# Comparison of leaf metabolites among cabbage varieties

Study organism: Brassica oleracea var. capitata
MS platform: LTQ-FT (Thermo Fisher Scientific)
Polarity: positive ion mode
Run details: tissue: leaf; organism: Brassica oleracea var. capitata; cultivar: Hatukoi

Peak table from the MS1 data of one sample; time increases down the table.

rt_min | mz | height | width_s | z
36.31 | 382.029 | 2.5e4 | 11 | -
36.31 | 835.519 | 1.8e4 | 25 | -
36.31 | 315.093 | 1.6e4 | 35 | -
36.31 | 640.286 | 1.1e4 | 58 | -
36.31 | 712.488 | 8.6e3 | 31 | -
36.34 | 378.019 | 1.0e4 | 13 | -
36.37 | 551.351 | 3.4e4 | 15 | -
36.37 | 573.486 | 1.1e4 | 8 | -
36.40 | 707.432 | 1.1e4 | 25 | -
36.40 | 249.201 | 1.0e4 | 16 | -
36.43 | 1146.753 | 1.6e4 | 71 | -
36.43 | 597.488 | 1.2e4 | 25 | -
36.43 | 579.269 | 7.6e3 | 7 | -
36.47 | 762.211 | 6.3e4 | 11 | 1
36.47 | 995.453 | 4.1e4 | 12 | 1
36.47 | 790.379 | 3.2e4 | 9 | -
36.47 | 418.222 | 2.9e4 | 9 | -
36.47 | 621.353 | 2.9e4 | 9 | -
36.47 | 432.238 | 2.4e4 | 9 | -
36.47 | 387.170 | 1.4e4 | 9 | -
36.50 | 266.231 | 4.9e4 | 19 | -
36.50 | 850.544 | 3.9e4 | 70 | 1
36.52 | 639.258 | 3.6e4 | 10 | -
36.55 | 541.281 | 4.1e4 | 41 | -
36.55 | 271.188 | 2.3e4 | 14 | -
36.55 | 709.447 | 1.3e4 | 97 | -
36.58 | 255.092 | 3.3e4 | 10 | -
36.58 | 811.401 | 2.2e4 | 98 | -
36.58 | 1123.717 | 1.7e4 | 59 | -
36.58 | 540.593 | 1.2e4 | 23 | -
36.60 | 476.277 | 4.5e4 | 8 | -
36.63 | 253.093 | 3.2e4 | 11 | -
36.63 | 253.097 | 2.0e4 | 10 | -
36.63 | 266.236 | 1.4e4 | 20 | -
36.66 | 1085.595 | 3.9e4 | 14 | -
36.66 | 1495.820 | 3.4e4 | 22 | -
36.66 | 495.113 | 2.5e4 | 14 | -
36.66 | 1124.603 | 1.8e4 | 35 | -
36.68 | 861.359 | 6.3e4 | 14 | 1
36.68 | 937.559 | 5.1e4 | 10 | -
36.68 | 961.559 | 3.8e4 | 13 | -
36.71 | 253.073 | 1.7e4 | 13 | -
36.76 | 607.264 | 3.4e4 | 100 | -
36.76 | 545.943 | 2.0e4 | 10 | -
36.79 | 308.000 | 2.7e4 | 33 | -
36.84 | 540.938 | 1.4e4 | 26 | -
36.87 | 381.035 | 3.9e4 | 31 | -
36.87 | 811.376 | 1.8e4 | 301 | -
36.87 | 1102.619 | 1.1e4 | 19 | -
36.90 | 266.232 | 5.3e4 | 68 | 1
36.90 | 834.503 | 1.1e4 | 61 | -
36.90 | 1101.765 | 1.0e4 | 26 | -
36.92 | 249.206 | 2.0e4 | 9 | -
36.92 | 308.000 | 1.9e4 | 12 | -
36.92 | 1124.751 | 8.4e3 | 10 | -
36.95 | 810.900 | 5.1e4 | 248 | -
36.95 | 551.351 | 3.5e4 | 15 | -
36.95 | 574.491 | 1.3e4 | 38 | -
36.98 | 315.093 | 1.7e4 | 27 | -
36.98 | 852.544 | 8.8e3 | 18 | -
37.01 | 380.038 | 1.8e4 | 9 | -
37.01 | 849.548 | 1.1e4 | 9 | -
37.01 | 379.044 | 1.1e4 | 18 | -
37.01 | 726.472 | 1.1e4 | 24 | -
37.04 | 389.112 | 9.1e3 | 12 | -
37.04 | 711.483 | 8.7e3 | 11 | -
37.04 | 540.622 | 8.6e3 | 18 | -
37.07 | 843.454 | 1.2e4 | 48 | -
37.07 | 685.467 | 8.6e3 | 28 | -
37.10 | 728.365 | 1.5e4 | 13 | -
37.10 | 697.481 | 1.1e4 | 44 | -
37.13 | 249.206 | 1.9e4 | 15 | -
37.13 | 379.029 | 1.2e4 | 126 | -
37.13 | 612.289 | 1.2e4 | 53 | -
37.13 | 709.466 | 1.0e4 | 21 | -
37.16 | 382.029 | 2.9e4 | 49 | -
37.16 | 610.273 | 1.5e4 | 31 | -
37.19 | 726.377 | 1.0e4 | 29 | -
37.22 | 309.997 | 2.1e4 | 23 | -
37.22 | 640.286 | 1.2e4 | 19 | -
37.22 | 223.489 | 9.2e3 | 23 | -
37.22 | 710.470 | 8.5e3 | 28 | -
37.26 | 641.270 | 1.5e4 | 15 | -
37.29 | 470.357 | 4.0e4 | 96 | -
37.32 | 610.210 | 1.5e4 | 14 | -
37.32 | 463.130 | 1.0e4 | 30 | -
37.35 | 469.339 | 9.6e3 | 37 | -
37.38 | 382.029 | 2.8e4 | 21 | -
37.42 | 707.450 | 8.6e3 | 14 | -
37.45 | 378.018 | 7.7e3 | 28 | -
37.48 | 308.000 | 2.1e4 | 32 | -
37.48 | 709.496 | 1.3e4 | 47 | -
37.51 | 608.268 | 9.4e3 | 17 | -
37.54 | 518.306 | 2.0e4 | 11 | -
37.54 | 518.334 | 2.0e4 | 9 | -
37.54 | 707.480 | 9.1e3 | 39 | -
37.54 | 1123.749 | 8.8e3 | 27 | -
37.58 | 249.206 | 2.3e4 | 24 | -
37.58 | 254.089 | 1.3e4 | 39 | -
37.58 | 712.488 | 1.0e4 | 35 | -
